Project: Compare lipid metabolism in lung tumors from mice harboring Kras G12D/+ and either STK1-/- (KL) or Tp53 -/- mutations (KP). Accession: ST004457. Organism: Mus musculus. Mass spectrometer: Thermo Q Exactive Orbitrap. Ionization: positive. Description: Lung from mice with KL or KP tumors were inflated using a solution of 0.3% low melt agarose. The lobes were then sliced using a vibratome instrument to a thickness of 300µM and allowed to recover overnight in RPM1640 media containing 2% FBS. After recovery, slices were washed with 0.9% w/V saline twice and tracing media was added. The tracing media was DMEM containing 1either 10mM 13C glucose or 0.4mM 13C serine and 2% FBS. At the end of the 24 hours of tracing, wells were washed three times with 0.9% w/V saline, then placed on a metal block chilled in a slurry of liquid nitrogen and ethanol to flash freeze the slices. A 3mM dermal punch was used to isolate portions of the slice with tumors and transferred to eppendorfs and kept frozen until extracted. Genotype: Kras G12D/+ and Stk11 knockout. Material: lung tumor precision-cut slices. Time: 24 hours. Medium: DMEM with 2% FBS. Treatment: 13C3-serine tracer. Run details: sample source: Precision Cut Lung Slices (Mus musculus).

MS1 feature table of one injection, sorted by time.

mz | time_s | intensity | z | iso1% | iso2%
1611.083 | 682 | 9.8e5 | - | - | -
1614.094 | 682 | 9.7e5 | - | - | -
752.519 | 683 | 8.3e6 | 1 | 44 | -
913.579 | 683 | 5.6e6 | 1 | 64 | 18
736.490 | 683 | 5.2e6 | 1 | 42 | -
1542.072 | 683 | 1.5e6 | 1 | 101 | 92
739.544 | 683 | 1.5e6 | - | - | -
1587.083 | 683 | 1.2e6 | 1 | 112 | -
1625.082 | 683 | 1.1e6 | - | - | -
1518.074 | 683 | 9.1e5 | 1 | 84 | -
1496.066 | 683 | 8.2e5 | - | - | -
977.826 | 683 | 7.9e5 | - | - | -
821.531 | 683 | 7.9e5 | - | - | -
537.524 | 683 | 7.8e5 | - | - | -
826.594 | 683 | 7.6e5 | - | - | -
1394.057 | 684 | 3.4e6 | 1 | 93 | 69
797.551 | 684 | 1.5e6 | - | - | -
526.292 | 684 | 1.2e6 | - | - | -
694.479 | 684 | 1.1e6 | - | - | -
1558.084 | 684 | 1.0e6 | 1 | 85 | -
1580.091 | 684 | 8.1e5 | - | - | -
736.585 | 684 | 1.6e6 | 1 | 36 | -
886.821 | 684 | 1.4e6 | - | - | -
1442.021 | 684 | 1.2e6 | - | - | -
547.472 | 684 | 1.0e6 | - | - | -
1418.020 | 684 | 9.4e5 | 1 | 104 | -
808.584 | 684 | 8.8e5 | 1 | 66 | -
811.523 | 684 | 8.8e5 | - | - | -
1624.078 | 684 | 8.6e5 | - | - | -
1469.073 | 684 | 7.7e5 | - | - | -
924.800 | 685 | 6.7e6 | - | - | -
715.575 | 685 | 2.2e6 | 1 | 48 | -
951.819 | 685 | 1.8e6 | - | - | -
810.564 | 685 | 1.7e6 | - | - | -
781.575 | 685 | 1.7e6 | - | - | -
859.757 | 685 | 1.2e6 | - | - | -
764.579 | 685 | 8.9e5 | 1 | 50 | -
1627.089 | 685 | 8.6e5 | - | - | -
933.772 | 685 | 8.0e5 | - | - | -
814.594 | 685 | 4.6e6 | 1 | 53 | 9
738.542 | 685 | 2.9e6 | - | - | -
613.555 | 685 | 2.4e6 | - | - | -
796.548 | 685 | 1.7e6 | - | - | -
929.817 | 685 | 1.5e6 | - | - | -
834.525 | 685 | 1.5e6 | 1 | 61 | -
610.540 | 685 | 8.9e5 | - | - | -
1493.075 | 685 | 8.9e5 | - | - | -
975.820 | 685 | 8.1e5 | - | - | -
882.754 | 685 | 7.1e5 | - | - | -
873.584 | 686 | 4.2e6 | 1 | 48 | 15
785.605 | 686 | 4.1e6 | 1 | 49 | 11
784.584 | 686 | 2.5e6 | 1 | 40 | -
926.807 | 686 | 2.0e6 | - | - | -
734.568 | 686 | 1.9e6 | 1 | 59 | -
614.558 | 686 | 1.6e6 | - | - | -
936.837 | 686 | 8.4e5 | - | - | -
657.234 | 686 | 8.3e5 | - | - | -
620.464 | 686 | 8.0e5 | - | - | -
766.594 | 687 | 2.9e6 | 1 | 64 | -
772.547 | 687 | 2.0e6 | 1 | 43 | -
823.748 | 687 | 1.8e6 | - | - | -
953.826 | 687 | 1.5e6 | 1 | 80 | -
540.534 | 687 | 1.4e6 | - | - | -
763.547 | 687 | 1.3e6 | - | - | -
932.769 | 687 | 1.2e6 | - | - | -
622.480 | 687 | 9.4e5 | - | - | -
534.488 | 687 | 8.7e5 | - | - | -
927.811 | 687 | 6.7e6 | 1 | 68 | -
591.534 | 687 | 5.4e6 | 1 | 50 | 12
1522.083 | 687 | 3.5e6 | 1 | 72 | 49
824.579 | 687 | 2.2e6 | 1 | 59 | -
826.536 | 687 | 2.0e6 | 1 | 51 | -
858.753 | 687 | 1.8e6 | - | - | -
745.585 | 687 | 1.8e6 | 1 | 62 | -
741.542 | 687 | 1.6e6 | - | - | -
1608.101 | 687 | 1.4e6 | 1 | 102 | -
666.507 | 687 | 1.3e6 | - | - | -
516.425 | 687 | 1.2e6 | 1 | 51 | -
1472.067 | 687 | 1.0e6 | 1 | 120 | -
502.292 | 687 | 1.0e6 | - | - | -
856.774 | 687 | 8.4e5 | - | - | -
724.527 | 687 | 7.9e5 | - | - | -
696.496 | 687 | 7.9e5 | - | - | -
842.590 | 688 | 4.8e6 | 1 | 45 | -
768.579 | 688 | 2.0e6 | 1 | 68 | -
1255.787 | 688 | 1.5e6 | 1 | 72 | 45
1453.099 | 688 | 1.4e6 | 1 | 99 | -
790.573 | 688 | 1.4e6 | 1 | 53 | -
563.539 | 688 | 9.2e5 | - | - | -
925.804 | 688 | 4.5e6 | - | - | -
802.534 | 688 | 2.9e6 | 1 | 51 | -
825.563 | 688 | 2.0e6 | - | - | -
746.532 | 688 | 1.4e6 | 1 | 44 | -
714.543 | 688 | 1.3e6 | 1 | 33 | -
741.524 | 688 | 1.3e6 | - | - | -
540.498 | 688 | 8.3e5 | - | - | -
735.553 | 688 | 7.5e5 | - | - | -
541.538 | 688 | 7.4e5 | - | - | -
1510.083 | 689 | 8.1e6 | 1 | 99 | -
1560.099 | 689 | 6.8e6 | 1 | 113 | 60
1584.099 | 689 | 2.9e6 | 1 | 75 | -
894.601 | 689 | 1.1e6 | - | - | -
1441.101 | 689 | 8.3e5 | - | - | -
1592.090 | 689 | 7.8e5 | 1 | 115 | 75
688.527 | 689 | 5.7e6 | 1 | 48 | -
1498.083 | 689 | 4.4e6 | 1 | 101 | 55
646.581 | 689 | 2.4e6 | 1 | 53 | -
691.573 | 689 | 2.4e6 | 1 | 39 | 26
835.621 | 689 | 1.9e6 | 1 | 44 | -
722.562 | 689 | 1.5e6 | - | - | -
850.558 | 689 | 1.1e6 | - | - | -
564.429 | 689 | 1.1e6 | - | - | -
1503.116 | 689 | 9.1e5 | - | - | -
531.462 | 689 | 7.7e5 | - | - | -
1568.087 | 689 | 7.1e5 | - | - | -
1479.115 | 690 | 2.6e6 | 1 | 68 | 38
1539.109 | 690 | 2.6e6 | 1 | 59 | -
637.555 | 690 | 2.4e6 | 1 | 47 | -
784.565 | 690 | 1.5e6 | - | - | -
676.490 | 690 | 1.3e6 | - | - | -
826.561 | 690 | 1.2e6 | - | - | -
856.592 | 690 | 8.9e5 | - | - | -
1494.049 | 690 | 8.3e5 | - | - | -
841.569 | 690 | 3.4e6 | 1 | 47 | -
1634.114 | 690 | 1.4e6 | 1 | 62 | 60
840.609 | 690 | 8.3e5 | - | - | -
897.584 | 691 | 2.8e6 | 1 | 60 | -
1446.088 | 691 | 2.4e6 | 1 | 50 | -
864.639 | 691 | 2.2e6 | 1 | 68 | 58
1581.136 | 691 | 1.5e6 | 1 | 112 | -
1457.105 | 691 | 1.3e6 | 1 | 75 | -
681.523 | 691 | 3.7e6 | 1 | 39 | -
1507.120 | 691 | 3.4e6 | 1 | 95 | 47
1441.071 | 691 | 2.7e6 | 1 | 86 | 49
1426.134 | 691 | 1.9e6 | 1 | 86 | -
636.496 | 691 | 1.5e6 | - | - | -
818.593 | 691 | 1.3e6 | - | - | -
641.550 | 691 | 7.7e5 | - | - | -
712.525 | 692 | 4.7e6 | 1 | 49 | -
1393.110 | 692 | 3.2e6 | 1 | 80 | -
776.580 | 692 | 3.1e6 | 1 | 44 | -
1418.078 | 692 | 1.9e6 | 1 | 54 | -
646.481 | 692 | 1.3e6 | - | - | -
708.588 | 692 | 1.2e6 | - | - | -
1610.110 | 692 | 1.1e6 | 1 | 126 | 75
1557.136 | 692 | 3.4e6 | 1 | 104 | 41
1533.136 | 692 | 1.4e6 | 1 | 107 | -
712.723 | 692 | 1.2e6 | - | - | -
694.603 | 692 | 1.0e6 | - | - | -
682.561 | 693 | 2.5e6 | - | - | -
1466.096 | 693 | 1.7e6 | - | - | -
579.534 | 693 | 6.9e6 | 1 | 38 | 9
661.527 | 693 | 4.9e6 | 1 | 33 | -
1396.074 | 693 | 4.5e6 | 1 | 65 | 29
700.573 | 694 | 6.8e6 | 1 | 48 | 29
768.574 | 694 | 2.2e6 | 1 | 49 | -
1457.075 | 694 | 2.1e6 | - | - | -
1420.034 | 694 | 1.8e6 | 1 | 100 | -
715.740 | 695 | 1.7e6 | - | - | -
716.765 | 695 | 1.0e6 | - | - | -
1434.052 | 695 | 2.4e6 | - | - | -
744.494 | 695 | 1.6e6 | - | - | -
1545.091 | 695 | 8.6e5 | - | - | -
772.548 | 695 | 8.5e5 | - | - | -
711.551 | 696 | 1.7e6 | - | - | -
1458.080 | 696 | 1.6e6 | - | - | -
1474.083 | 696 | 3.2e6 | - | - | -
865.579 | 696 | 2.8e6 | 1 | 65 | -
1411.057 | 696 | 9.3e5 | - | - | -
1571.110 | 697 | 2.7e6 | 1 | 71 | 38
697.510 | 697 | 1.9e6 | - | - | -
715.749 | 697 | 1.9e6 | - | - | -
520.508 | 697 | 1.6e6 | - | - | -
1520.080 | 697 | 1.2e6 | - | - | -
1435.054 | 698 | 1.8e6 | - | - | -
714.541 | 698 | 5.3e6 | 1 | 43 | -
1444.036 | 698 | 3.9e6 | 1 | 104 | 42
670.480 | 698 | 3.2e6 | 1 | 31 | -
812.522 | 698 | 1.7e6 | 1 | 66 | -
766.563 | 698 | 1.7e6 | - | - | -
921.773 | 698 | 1.1e6 | - | - | -
1370.022 | 699 | 4.0e6 | 1 | 64 | -
1470.090 | 699 | 3.0e6 | 1 | 80 | -
1426.027 | 699 | 2.6e6 | - | - | -
1521.082 | 699 | 1.4e6 | - | - | -
720.495 | 699 | 6.1e6 | 1 | 56 | -
738.541 | 699 | 2.7e6 | 1 | 59 | -
882.606 | 699 | 2.5e6 | 1 | 63 | -
924.801 | 699 | 2.3e6 | 1 | 92 | -
915.594 | 699 | 1.8e6 | 1 | 81 | -
1494.054 | 699 | 1.4e6 | - | - | -
1420.075 | 699 | 1.1e6 | - | - | -
641.302 | 700 | 7.3e6 | 1 | 25 | -
788.521 | 700 | 7.2e6 | 1 | 58 | -
777.564 | 700 | 6.8e6 | 1 | 46 | -
814.559 | 700 | 5.5e6 | - | - | -
1483.094 | 700 | 5.1e6 | 1 | 89 | 31
655.565 | 700 | 4.6e6 | 1 | 50 | -
678.544 | 700 | 4.3e6 | 1 | 45 | -
766.594 | 700 | 4.2e6 | 1 | 48 | -
